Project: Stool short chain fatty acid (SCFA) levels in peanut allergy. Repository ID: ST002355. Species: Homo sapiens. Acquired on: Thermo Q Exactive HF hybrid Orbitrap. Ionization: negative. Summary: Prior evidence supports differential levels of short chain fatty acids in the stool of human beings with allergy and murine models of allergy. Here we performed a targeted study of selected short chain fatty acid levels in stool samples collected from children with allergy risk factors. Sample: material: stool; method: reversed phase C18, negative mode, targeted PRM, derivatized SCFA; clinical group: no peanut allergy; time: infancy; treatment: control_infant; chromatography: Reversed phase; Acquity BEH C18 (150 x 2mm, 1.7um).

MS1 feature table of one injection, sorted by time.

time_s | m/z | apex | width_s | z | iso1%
355 | 167.020 | 3.2e4 | 75 | - | -
355 | 266.071 | 3.0e4 | 3 | - | -
355 | 180.923 | 4.3e4 | 11 | - | -
355 | 331.116 | 4.0e4 | 7 | - | -
355 | 249.074 | 4.0e4 | 111 | - | -
355 | 180.957 | 3.6e4 | 2 | - | -
355 | 156.077 | 3.3e4 | 16 | - | -
355 | 200.023 | 3.0e4 | 4 | - | -
355 | 157.025 | 3.0e4 | 5 | - | -
355 | 233.985 | 2.9e4 | 17 | - | -
355 | 263.053 | 2.7e4 | 4 | - | -
355 | 349.127 | 2.5e4 | 4 | - | -
355 | 156.975 | 2.4e4 | 3 | - | -
355 | 150.030 | 4.5e4 | 25 | - | -
355 | 224.087 | 4.2e4 | 6 | - | -
355 | 203.869 | 3.3e4 | 70 | - | -
355 | 343.127 | 3.1e4 | 21 | - | -
355 | 282.093 | 3.1e4 | 4 | - | -
355 | 187.039 | 3.1e4 | 11 | - | -
355 | 326.904 | 2.9e4 | 3 | - | -
355 | 243.064 | 2.6e4 | 2 | - | -
356 | 406.967 | 3.1e4 | 7 | - | -
356 | 292.034 | 3.1e4 | 2 | - | -
356 | 338.980 | 4.9e4 | 7 | - | -
356 | 191.019 | 4.4e4 | 196 | - | -
356 | 212.979 | 4.2e4 | 85 | - | -
356 | 293.982 | 3.8e4 | 6 | - | -
356 | 196.885 | 2.9e4 | 43 | - | -
356 | 205.867 | 2.4e4 | 11 | - | -
356 | 231.037 | 4.6e4 | 8 | - | -
356 | 330.095 | 3.5e4 | 6 | - | -
356 | 279.110 | 2.4e4 | 5 | - | -
357 | 304.117 | 4.5e4 | 30 | - | -
357 | 335.111 | 3.9e4 | 8 | - | -
357 | 326.101 | 3.8e4 | 25 | - | -
357 | 303.085 | 3.5e4 | 3 | - | -
357 | 191.108 | 2.7e4 | 2 | - | -
357 | 184.051 | 2.7e4 | 2 | - | -
357 | 225.078 | 2.6e4 | 2 | - | -
357 | 279.121 | 2.6e4 | 4 | - | -
